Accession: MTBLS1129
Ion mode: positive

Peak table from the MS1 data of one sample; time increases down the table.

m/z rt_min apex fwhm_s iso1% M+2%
762.602 7.58 5.9e3 7 - -
755.370 7.58 5.6e3 3 40 -
629.546 7.58 5.5e3 21 38 -
755.534 7.58 5.3e3 3 - -
121.101 7.58 5.3e3 4 - -
806.562 7.59 3.1e4 3 34 -
270.279 7.59 2.9e4 3 18 -
832.578 7.59 2.6e4 3 40 -
669.414 7.59 1.8e4 5 35 9
603.532 7.59 1.3e4 31 40 -
813.681 7.59 1.1e4 13 51 22
675.430 7.59 1.0e4 3 42 -
364.164 7.59 1.0e4 4 - -
804.546 7.59 1.0e4 3 - -
217.158 7.59 9.9e3 2 - -
417.199 7.59 8.5e3 3 - -
261.130 7.59 7.8e3 23 - -
876.568 7.59 7.6e3 4 50 28
850.554 7.59 7.0e3 3 35 -
762.588 7.59 7.0e3 8 - -
135.116 7.59 6.3e3 4 - -
177.163 7.59 6.2e3 3 20 -
91.054 7.59 5.3e3 3 - -
575.501 7.59 5.1e3 35 - -
835.664 7.59 9.4e3 3 - -
480.346 7.60 4.8e4 3 22 -
502.326 7.60 9.5e3 4 - -
744.574 7.60 5.6e3 6 - -
282.281 7.61 3.3e4 4 16 -
425.287 7.62 1.8e4 4 25 -
217.104 7.62 7.3e3 2 - -
354.286 7.63 5.4e3 21 - -
369.209 7.65 1.9e4 2 19 -
387.182 7.66 2.5e4 3 23 -
385.178 7.66 5.3e3 3 - -
343.286 7.66 7.5e3 25 - -
149.083 7.66 5.6e3 4 - -
375.227 7.67 4.3e4 3 - -
506.358 7.67 6.8e3 4 29 -
546.488 7.67 5.2e3 4 36 -
443.213 7.67 8.3e3 3 25 -
818.598 7.68 7.1e3 4 36 23
752.535 7.68 5.7e3 29 - -
768.574 7.68 2.6e4 3 29 -
834.592 7.68 2.4e4 3 - -
835.657 7.68 2.3e4 3 48 22
876.563 7.68 2.3e4 3 40 22
376.318 7.68 1.5e4 4 23 -
790.559 7.68 1.2e4 4 27 -
808.871 7.68 1.2e4 3 - -
764.547 7.68 1.1e4 3 44 -
824.547 7.68 1.1e4 3 35 -
161.132 7.68 9.9e3 3 - -
189.164 7.68 9.3e3 3 - -
193.159 7.68 9.0e3 3 - -
149.133 7.68 8.0e3 2 - -
816.585 7.68 7.8e3 3 43 -
207.174 7.68 7.6e3 3 - -
341.162 7.68 7.5e3 4 - -
147.117 7.68 7.4e3 3 - -
798.535 7.68 7.3e3 4 - -
179.143 7.68 7.1e3 3 - -
742.536 7.68 6.0e3 2 - -
165.125 7.68 5.9e3 3 - -
135.117 7.68 5.7e3 4 - -
221.224 7.68 5.6e3 3 - -
303.216 7.68 5.2e3 3 29 -
849.535 7.68 5.1e3 3 - -
383.277 7.68 5.0e3 6 - -
119.085 7.68 5.0e3 3 - -
832.579 7.69 5.7e4 3 41 -
325.212 7.69 5.1e4 3 16 -
281.247 7.69 4.6e4 3 - -
754.533 7.69 3.9e4 3 36 32
319.192 7.69 3.3e4 3 16 -
766.564 7.69 2.4e4 4 33 -
335.165 7.69 2.3e4 4 20 -
804.549 7.69 2.2e4 3 34 -
393.198 7.69 1.8e4 3 18 -
850.548 7.69 1.8e4 3 40 10
794.583 7.69 1.5e4 3 30 -
707.373 7.69 1.3e4 3 - -
848.535 7.69 1.2e4 3 41 -
639.388 7.69 1.2e4 3 35 46
461.187 7.69 1.1e4 3 25 -
740.552 7.69 9.7e3 3 - -
782.845 7.69 9.2e3 3 - -
344.240 7.69 8.9e3 4 37 21
666.476 7.69 8.4e3 3 - -
565.312 7.69 7.1e3 13 33 -
360.220 7.69 7.0e3 3 - -
163.148 7.69 6.7e3 3 - -
741.532 7.69 6.6e3 4 - -
133.101 7.69 6.6e3 2 - -
830.561 7.69 6.4e3 4 34 -
792.582 7.69 6.0e3 3 - -
723.490 7.69 5.7e3 3 - -
709.377 7.69 5.3e3 2 - -
749.506 7.69 5.1e3 3 - -
469.230 7.69 1.0e4 3 21 -
793.551 7.69 5.9e3 3 - -
583.322 7.70 1.0e4 12 - -
447.248 7.70 8.2e3 14 21 -
379.281 7.70 5.4e3 2 - -
339.288 7.71 5.6e4 3 21 -
357.298 7.71 3.0e4 3 22 -
247.241 7.71 7.4e3 3 25 -
909.536 7.71 5.1e3 50 - -
429.298 7.72 1.0e4 3 25 -
623.316 7.72 2.2e4 15 26 -
407.315 7.72 7.6e3 1 - -
645.296 7.73 5.6e3 17 30 -
353.265 7.73 9.6e3 3 - -
415.232 7.74 7.7e3 4 34 -
713.442 7.74 5.6e3 16 - -
357.140 7.74 5.6e3 5 - -
280.098 7.77 5.0e3 3 - -
229.139 7.78 7.6e3 7 - -
628.515 7.78 6.4e3 2 - -
510.356 7.78 5.0e4 3 24 -
665.463 7.78 8.6e3 92 - -
492.344 7.78 5.4e3 4 - -
554.319 7.78 5.2e3 4 26 -
210.128 7.79 9.8e3 3 - -
428.336 7.79 6.7e3 4 36 -
428.329 7.79 6.5e3 3 37 -
359.235 7.79 5.3e3 4 - -
512.498 7.80 3.2e4 3 33 6
574.383 7.80 2.4e4 4 29 -
104.107 7.80 9.1e3 6 - -
584.471 7.80 6.0e3 3 34 -
552.401 7.80 5.6e4 3 25 -
813.676 7.80 7.7e3 3 54 -
427.303 7.80 7.2e3 77 - -
331.262 7.81 2.7e4 3 22 -
387.183 7.81 6.8e3 3 - -
438.502 7.81 6.5e3 3 29 -
375.225 7.81 2.4e4 2 - -
265.253 7.82 5.1e4 3 17 -
247.241 7.82 1.8e4 3 20 -
441.250 7.82 1.1e4 3 26 -
744.573 7.82 6.9e3 13 - -
540.447 7.82 6.2e3 4 34 -
379.282 7.82 5.8e4 3 21 -
484.472 7.82 8.5e3 3 33 -
376.273 7.82 5.0e3 1 48 -
536.370 7.83 5.1e4 3 - -
266.254 7.83 8.4e3 4 - -
558.353 7.83 2.3e4 4 - -
165.990 7.83 1.1e4 96 - -
578.416 7.84 2.2e4 4 28 -
289.254 7.84 1.1e4 3 18 -
713.439 7.84 5.6e3 11 38 -
363.182 7.85 3.8e4 3 21 35
351.226 7.85 2.1e4 3 19 -
600.399 7.85 1.2e4 3 35 -
289.250 7.85 1.0e4 3 - -
406.265 7.85 6.4e3 37 - -
345.209 7.85 6.5e3 3 26 -
494.315 7.86 1.0e4 27 16 -
457.350 7.86 6.7e3 3 32 -
762.587 7.86 6.6e3 8 - -
371.102 7.87 1.8e4 2 - -
91.506 7.87 1.7e4 25 - -
559.131 7.87 4.1e4 3 45 31
355.070 7.87 1.6e4 3 32 -
539.346 7.88 1.9e4 3 27 -
280.098 7.88 5.1e3 3 - -
90.508 7.88 4.3e4 24 - -
100.511 7.89 5.5e3 25 - -
98.962 7.89 1.8e4 24 - -
141.984 7.90 3.7e4 25 - -
149.931 7.90 7.7e3 17 - -
100.957 7.90 7.2e3 24 - -
605.547 7.91 6.9e3 7 - -
406.267 7.91 7.0e3 2 - -
452.517 7.91 5.2e3 3 35 -
140.997 7.92 1.4e4 33 - -
186.981 7.92 6.6e3 24 - -
99.513 7.92 1.3e4 25 - -
813.674 7.92 7.3e3 3 - -
354.289 7.92 6.8e3 4 - -
565.364 7.93 2.2e4 3 30 10
143.959 7.93 9.7e3 25 - -
166.105 7.93 6.7e3 24 - -
142.989 7.93 6.2e3 24 - -
184.986 7.94 1.6e4 24 8 -
217.104 7.94 1.1e4 21 - -
428.336 7.94 9.8e3 12 28 -
328.323 7.94 5.3e3 3 22 -
111.091 7.94 5.0e3 2 - -
744.587 7.95 5.3e3 3 - -
472.362 7.96 9.4e3 13 - -
261.130 7.96 9.2e3 15 - -
813.681 7.96 8.2e3 13 - -
125.085 7.96 1.8e4 24 - -
217.107 7.96 9.4e3 2 - -
229.142 7.96 8.9e3 27 - -
667.553 7.96 7.1e3 4 - -
322.346 7.97 6.5e3 4 27 -
538.329 7.98 3.9e4 4 22 -
494.586 7.98 2.1e4 3 - -
473.300 7.98 7.8e3 3 - -
824.557 7.98 6.7e3 3 - -
488.357 7.98 3.4e4 75 - -
536.404 7.98 6.7e3 4 - -
279.093 8.01 5.0e4 21 - -
125.985 8.01 2.7e4 1 - -
332.332 8.01 1.6e4 1 - -
256.263 8.01 1.0e4 3 - -
310.312 8.01 9.0e3 2 - -
393.205 8.01 6.4e3 2 - -
333.280 8.01 5.7e4 3 21 2
542.357 8.01 5.7e4 4 23 4
377.241 8.01 2.9e4 3 23 -
564.339 8.01 1.2e4 4 - -
387.196 8.01 6.1e3 3 32 -
445.231 8.01 5.7e3 2 25 -
565.350 8.01 5.4e3 2 - -
761.585 8.02 4.5e4 45 - -
389.198 8.02 2.3e4 3 22 36
354.283 8.02 7.1e3 25 - -
496.372 8.02 2.3e4 6 26 -
518.356 8.02 1.5e4 4 25 -
744.574 8.02 6.8e3 9 - -
466.532 8.02 6.5e3 3 36 -
562.419 8.02 6.2e3 5 38 -
406.534 8.02 5.5e3 3 - -
422.301 8.03 9.0e3 6 22 13
746.595 8.03 7.1e3 45 - -
280.095 8.03 5.0e3 12 - -
540.534 8.03 3.1e4 4 33 6
217.107 8.03 9.6e3 7 - -
605.552 8.03 5.2e3 5 40 -
813.680 8.04 8.1e3 15 49 -
538.423 8.04 2.0e4 3 28 -
489.360 8.04 8.3e3 76 - -
111.091 8.04 5.7e3 3 - -
762.602 8.06 8.0e3 31 15 -
752.535 8.06 5.1e3 14 - -
564.436 8.08 1.1e4 4 45 -
395.221 8.08 3.1e4 3 22 37
560.405 8.08 1.7e4 9 36 -
626.394 8.08 7.2e3 41 25 -
586.419 8.09 1.7e4 6 32 -
867.538 8.09 9.3e3 24 41 -
393.219 8.09 6.0e3 4 22 -
337.103 8.09 5.7e3 17 - -
166.102 8.10 5.2e3 2 - -
893.555 8.10 8.8e3 25 - -
229.139 8.10 7.6e3 2 - -
546.390 8.12 2.5e4 4 28 7
339.182 8.13 1.5e4 4 20 37
339.288 8.13 1.0e4 3 21 -
493.312 8.14 5.0e4 61 - -
537.340 8.14 4.4e4 42 - -
405.261 8.14 4.0e4 71 - -
834.592 8.14 3.8e4 4 - -
768.574 8.14 3.7e4 4 33 -
876.565 8.14 2.7e4 6 41 19
850.551 8.14 2.6e4 6 39 11
625.391 8.14 2.2e4 17 - -
380.208 8.14 2.1e4 4 22 39
764.547 8.14 1.8e4 3 33 -
568.372 8.14 1.6e4 4 35 9
725.830 8.14 1.2e4 3 - -
301.075 8.14 1.2e4 12 - -
816.582 8.14 1.2e4 4 38 -
792.583 8.14 9.6e3 4 - -
818.597 8.14 9.2e3 4 34 21
728.523 8.14 8.9e3 3 45 -
830.561 8.14 8.1e3 4 - -
793.554 8.14 7.1e3 4 - -
463.202 8.14 6.2e3 4 19 -
610.417 8.14 5.3e3 3 - -
753.576 8.14 5.2e3 4 - -
495.246 8.14 4.3e4 3 19 3
766.566 8.14 3.9e4 4 37 -
265.253 8.14 3.6e4 4 19 -
804.549 8.14 3.5e4 3 40 -
581.365 8.14 3.2e4 18 30 6
413.266 8.14 3.1e4 12 21 -
808.868 8.14 2.8e4 3 7 -
835.660 8.14 2.7e4 4 49 19
782.845 8.14 2.7e4 3 7 -
794.580 8.14 2.2e4 3 29 -
681.575 8.14 1.9e4 3 41 8
740.553 8.14 1.6e4 3 - -
790.559 8.14 1.4e4 3 32 -
848.537 8.14 1.4e4 7 44 -
824.550 8.14 1.2e4 10 - -
483.245 8.14 1.0e4 3 22 -
798.536 8.14 1.0e4 7 22 -
780.831 8.14 1.0e4 3 - -
327.225 8.14 1.0e4 3 24 -
437.192 8.14 9.8e3 8 25 -
741.540 8.14 9.6e3 3 - -
385.234 8.14 9.5e3 3 23 -
433.270 8.14 9.3e3 15 25 -
666.475 8.14 9.1e3 3 - -
723.495 8.14 8.5e3 5 - -
378.207 8.14 8.4e3 5 22 -
742.550 8.14 8.4e3 4 - -
749.509 8.14 7.6e3 3 - -
337.103 8.14 7.5e3 17 - -
461.263 8.14 7.0e3 10 23 -
236.070 8.14 6.8e3 25 - -
354.288 8.14 6.2e3 3 - -
744.592 8.14 5.4e3 3 - -
449.288 8.15 4.8e4 65 22 4
473.262 8.15 2.9e4 6 19 -
361.235 8.15 2.3e4 57 24 -
651.564 8.15 1.2e4 3 44 12
723.488 8.15 8.3e3 4 - -
713.441 8.15 6.4e3 15 47 -
494.316 8.17 1.2e4 34 - -
719.627 8.17 6.9e3 4 47 19
512.503 8.18 7.8e3 4 36 -
357.138 8.19 8.6e3 66 - -
612.433 8.19 5.6e3 5 36 -
365.299 8.19 6.5e3 3 - -
229.142 8.20 8.4e3 6 - -
196.314 8.20 8.2e3 59 - -
590.453 8.20 5.6e3 4 37 -
197.173 8.21 2.6e4 98 - -
788.609 8.21 1.3e4 14 - -
383.203 8.21 1.5e4 26 23 -
351.285 8.21 5.3e3 3 23 -
284.295 8.22 3.7e4 5 19 -
494.565 8.22 1.2e4 3 35 7
451.318 8.23 2.6e4 3 22 -
220.026 8.23 5.5e3 7 - -
762.588 8.24 5.5e3 6 - -
354.285 8.26 7.7e3 23 - -
261.133 8.27 9.6e3 3 - -
280.095 8.27 5.1e3 6 - -
280.098 8.28 5.1e3 8 - -
336.325 8.29 1.5e4 3 21 -
610.574 8.29 6.0e3 4 - -
568.428 8.30 9.6e3 3 36 17
472.361 8.31 7.6e3 8 - -
516.387 8.31 5.2e3 19 - -
428.334 8.32 8.9e3 24 - -
194.154 8.33 1.9e4 161 - -
236.073 8.33 6.3e3 5 - -
220.026 8.33 6.0e3 3 - -
437.191 8.36 5.0e3 5 - -
341.307 8.37 1.5e4 3 - -
312.092 8.37 7.3e3 4 17 24
341.303 8.37 1.2e4 4 - -
371.102 8.38 5.5e3 3 35 -
248.055 8.38 5.3e3 22 - -
633.150 8.39 1.2e4 3 61 45
538.342 8.39 5.9e3 25 - -
355.068 8.39 5.1e3 3 32 -
472.364 8.41 6.3e3 4 - -
665.458 8.41 5.1e3 4 - -
149.082 8.41 6.6e3 51 - -
522.597 8.42 1.4e4 4 41 -
299.139 8.42 9.6e3 3 21 -
709.507 8.44 5.5e3 16 28 -
236.073 8.44 6.6e3 2 - -
776.582 8.45 6.4e3 3 37 -
217.104 8.46 1.4e4 23 - -
663.452 8.46 1.1e4 14 - -
685.434 8.46 6.6e3 15 - -
732.556 8.46 1.8e4 4 36 13
737.510 8.47 5.9e3 3 50 -
567.378 8.47 9.9e3 3 30 11
693.489 8.48 1.0e4 5 42 9
688.534 8.48 1.9e4 4 41 10
644.507 8.50 2.3e4 4 37 8
649.462 8.50 2.0e4 4 33 -
284.296 8.51 2.2e4 2 - -
280.096 8.51 8.2e3 19 - -
316.931 8.51 7.6e3 3 - -
236.070 8.51 7.9e3 6 - -
561.412 8.52 5.1e4 3 28 6
605.436 8.52 3.9e4 3 29 -
600.482 8.52 2.4e4 4 33 -
556.457 8.52 2.3e4 3 34 6
584.485 8.52 1.0e4 3 35 -
406.266 8.52 7.3e3 15 - -
628.513 8.52 6.1e3 4 - -
354.284 8.52 6.1e3 5 - -
726.553 8.52 5.3e3 5 - -
517.387 8.52 4.3e4 4 28 5
473.359 8.52 2.0e4 4 26 6
540.459 8.52 1.2e4 3 34 8
359.240 8.52 8.6e3 70 19 -
136.021 8.52 6.4e3 169 - -
165.113 8.52 5.8e3 74 - -
512.429 8.53 8.3e3 4 33 -
261.130 8.54 1.2e4 35 - -
472.361 8.54 6.9e3 11 - -
247.167 8.55 6.7e3 37 - -
354.285 8.55 5.9e3 8 - -
229.142 8.56 1.2e4 25 - -
217.104 8.57 1.4e4 7 - -
150.105 8.58 6.9e3 3 - -
